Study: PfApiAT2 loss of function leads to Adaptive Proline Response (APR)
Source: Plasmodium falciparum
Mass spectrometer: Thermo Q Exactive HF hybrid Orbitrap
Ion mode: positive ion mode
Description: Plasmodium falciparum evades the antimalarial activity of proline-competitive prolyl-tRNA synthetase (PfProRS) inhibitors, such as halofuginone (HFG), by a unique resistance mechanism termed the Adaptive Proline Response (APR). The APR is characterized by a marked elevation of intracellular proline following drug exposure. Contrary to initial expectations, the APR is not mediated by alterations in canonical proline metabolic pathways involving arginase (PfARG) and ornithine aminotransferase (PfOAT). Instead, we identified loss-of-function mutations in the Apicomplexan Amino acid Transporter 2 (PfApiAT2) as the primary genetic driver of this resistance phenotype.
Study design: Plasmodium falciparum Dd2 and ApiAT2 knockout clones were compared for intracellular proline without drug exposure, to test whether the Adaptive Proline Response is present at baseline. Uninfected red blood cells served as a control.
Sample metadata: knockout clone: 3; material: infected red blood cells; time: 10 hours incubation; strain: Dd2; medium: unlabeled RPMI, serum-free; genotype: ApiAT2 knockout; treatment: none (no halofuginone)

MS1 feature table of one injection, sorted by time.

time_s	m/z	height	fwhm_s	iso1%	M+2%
516	163.123	7.5e5	5	12	-
517	173.092	1.3e6	4	8	-
517	292.132	2.5e5	4	15	-
518	284.331	2.4e6	35	20	-
518	75.100	5.9e5	7	-	-
518	288.289	4.8e5	48	-	-
518	248.087	9.7e5	6	-	-
518	151.035	5.8e5	1	-	-
518	145.954	3.5e5	20	-	-
518	187.218	2.7e5	4	-	-
518	139.988	5.7e5	15	-	-
518	114.092	3.5e5	57	-	-
518	126.128	2.8e5	31	-	-
519	118.086	1.4e6	2	-	-
519	184.986	1.7e6	16	7	43
519	143.959	9.4e5	17	-	-
519	128.019	6.6e5	1	-	-
519	186.213	5.7e5	7	-	-
519	161.969	4.9e5	17	-	-
519	255.101	3.0e5	5	-	-
519	116.071	2.0e6	7	-	-
519	75.100	4.8e5	3	-	-
519	118.086	1.3e6	6	-	-
519	123.081	7.8e5	2	5	-
519	140.996	5.0e5	18	-	-
519	226.012	3.1e5	13	-	-
520	83.060	4.6e5	9	-	-
520	203.219	2.6e5	66	-	-
520	359.155	3.5e5	4	18	-
520	276.155	3.0e5	4	20	-
521	262.164	8.0e5	4	-	-
521	440.138	9.5e5	11	45	-
521	70.065	2.5e5	12	-	-
522	146.030	7.7e5	2	-	-
522	82.537	6.3e5	1	-	-
522	112.006	1.4e6	2	-	-
523	130.017	2.5e6	2	-	-
523	146.030	1.4e6	1	-	-
523	94.045	1.2e6	1	-	-
523	123.081	7.2e5	5	-	-
523	121.966	2.3e5	41	-	-
523	210.196	2.0e6	4	15	-
523	186.214	4.3e5	4	-	-
523	301.150	3.2e5	4	18	-
523	179.990	6.3e5	7	-	-
523	131.162	6.1e5	18	-	-
523	170.046	3.5e5	7	-	-
524	82.537	1.2e6	2	-	-
524	82.014	9.7e5	2	-	-
524	223.989	1.6e6	3	22	27
524	192.062	1.5e6	8	11	-
524	161.980	3.0e5	1	-	-
524	203.007	7.8e5	8	-	-
524	123.041	5.3e5	6	15	-
524	291.976	4.8e5	5	27	-
524	202.144	4.1e5	6	-	-
524	187.218	2.7e5	5	-	-
524	239.016	2.6e5	6	24	-
524	83.536	2.5e5	5	-	-
525	82.537	1.3e6	4	-	-
525	100.024	4.9e5	5	-	-
525	171.043	4.7e5	6	-	-
525	218.983	3.6e5	4	-	-
525	147.030	2.6e5	2	-	-
525	111.010	2.0e6	3	-	-
525	94.045	1.4e6	2	-	-
525	286.958	2.5e5	3	-	-
525	412.710	2.4e5	5	-	-
525	268.960	8.5e5	5	22	22
525	111.012	5.1e5	3	-	-
525	214.100	3.3e5	20	-	-
525	148.027	2.5e5	5	-	-
525	216.000	2.5e5	6	-	-
525	124.087	2.2e6	3	-	-
525	112.006	2.1e6	4	-	-
525	129.066	8.9e5	4	9	-
525	293.971	2.7e5	5	30	-
526	186.213	4.6e5	9	-	-
526	130.023	2.5e5	4	-	-
526	154.036	2.4e5	6	-	-
526	104.107	2.0e6	7	-	-
526	176.128	2.0e6	5	8	-
526	172.133	1.9e6	5	9	-
527	94.045	1.4e6	3	-	-
527	118.086	1.1e6	3	-	-
527	146.117	2.6e6	2	-	-
527	129.021	1.2e6	1	-	-
528	83.060	4.5e5	9	-	-
528	214.079	3.0e5	4	-	-
528	214.099	2.8e5	4	-	-
528	123.081	6.2e5	2	-	-
528	196.181	5.5e5	4	13	-
528	85.028	3.8e5	2	-	-
529	116.071	1.6e6	3	-	-
529	231.097	2.5e5	8	-	-
529	145.049	8.5e5	4	-	-
529	226.105	6.2e5	3	-	-
529	205.120	5.4e5	2	-	-
529	167.031	2.5e5	3	-	-
529	186.213	4.9e5	6	-	-
529	187.218	2.7e5	3	-	-
529	118.086	1.3e6	2	-	-
530	256.639	7.6e5	7	30	-
530	140.961	3.4e5	47	-	-
530	530.282	2.0e6	7	24	-
530	205.120	5.0e5	2	-	-
530	384.187	4.5e5	5	-	-
530	181.988	3.6e5	31	-	-
530	186.229	4.5e5	10	-	-
530	118.086	1.8e6	1	-	-
530	404.213	2.9e5	3	-	-
531	125.986	1.0e6	2	-	-
532	215.089	2.6e5	2	-	-
532	123.081	6.4e5	5	-	-
532	186.230	5.4e5	13	-	-
533	124.087	2.0e6	3	-	-
533	163.133	1.5e6	64	-	-
533	353.219	7.9e5	8	-	-
533	186.213	6.0e5	11	-	-
533	368.229	2.4e5	6	19	-
533	84.960	1.4e6	2	-	-
533	252.095	4.8e5	3	-	-
534	187.218	2.8e5	7	-	-
534	162.112	2.8e6	1	-	-
534	148.121	3.2e5	4	-	-
534	143.997	2.0e6	2	-	-
534	104.107	1.2e6	7	9	-
535	168.016	2.8e5	13	-	-
535	244.129	5.9e5	4	9	-
535	83.060	4.4e5	11	-	-
535	111.039	3.0e5	9	-	-
536	215.088	2.4e5	2	-	-
536	440.250	1.2e6	5	25	5
537	152.947	5.8e5	13	-	-
537	232.928	4.4e5	8	-	-
537	177.958	3.3e5	16	-	-
537	102.034	3.0e5	4	-	-
537	193.974	3.0e5	13	-	-
537	255.944	3.3e5	8	-	-
537	129.979	2.8e5	9	-	-
538	143.997	2.7e6	3	-	-
538	214.917	4.4e5	9	-	-
538	187.218	2.8e5	1	-	-
538	144.982	1.5e6	6	-	-
538	218.984	3.4e5	9	-	-
538	273.954	2.9e5	7	-	-
538	124.087	1.5e6	17	-	-
538	208.039	6.9e5	13	9	-
538	185.023	5.7e5	12	-	-
538	195.968	3.1e5	14	-	-
539	102.034	3.0e5	5	-	-
539	248.149	1.3e6	5	14	-
540	104.107	1.0e6	2	-	-
540	184.094	5.7e5	5	-	-
540	186.213	5.8e5	11	-	-
540	187.218	3.0e5	2	-	-
540	170.957	2.5e5	9	-	-
540	163.109	3.2e5	5	-	-
540	118.123	2.7e5	3	-	-
541	122.547	3.5e5	10	-	-
541	213.123	6.3e5	7	-	-
541	200.128	2.5e5	4	-	-
542	138.055	7.1e5	4	-	-
542	118.082	2.4e5	3	-	-
542	189.135	6.7e5	4	9	-
543	143.997	2.3e6	8	-	-
543	118.123	2.4e5	2	-	-
544	144.982	1.3e6	27	-	-
544	186.230	5.6e5	28	-	-
544	485.199	4.3e5	9	-	-
544	187.218	2.7e5	3	-	-
545	104.107	9.0e5	15	-	-
545	156.042	1.1e6	4	-	-
546	84.960	2.1e6	2	-	-
547	186.213	5.7e5	7	-	-
547	309.137	3.1e5	4	-	-
548	156.042	1.8e6	4	-	-
548	257.147	7.5e5	4	12	-
548	72.081	2.4e5	5	-	-
548	177.134	2.6e6	6	-	-
548	119.084	7.2e5	5	-	-
549	206.140	3.1e5	13	-	-
549	187.218	2.8e5	3	-	-
549	215.089	2.6e5	2	-	-
549	265.177	1.2e6	12	-	-
549	142.026	1.0e6	9	-	-
549	186.213	5.0e5	3	-	-
550	255.145	4.7e5	4	-	-
550	107.070	3.5e5	103	-	-
550	131.118	2.4e6	3	-	-
551	118.083	6.0e5	1	-	-
551	72.081	2.6e5	5	-	-
552	84.960	1.5e6	2	-	-
554	84.960	1.5e6	1	-	-
554	124.087	1.3e6	2	-	-
554	143.997	1.1e6	2	-	-
554	142.026	1.0e6	22	-	-
554	186.213	5.7e5	5	-	-
554	186.213	5.3e5	6	-	-
554	190.107	2.5e5	4	-	-
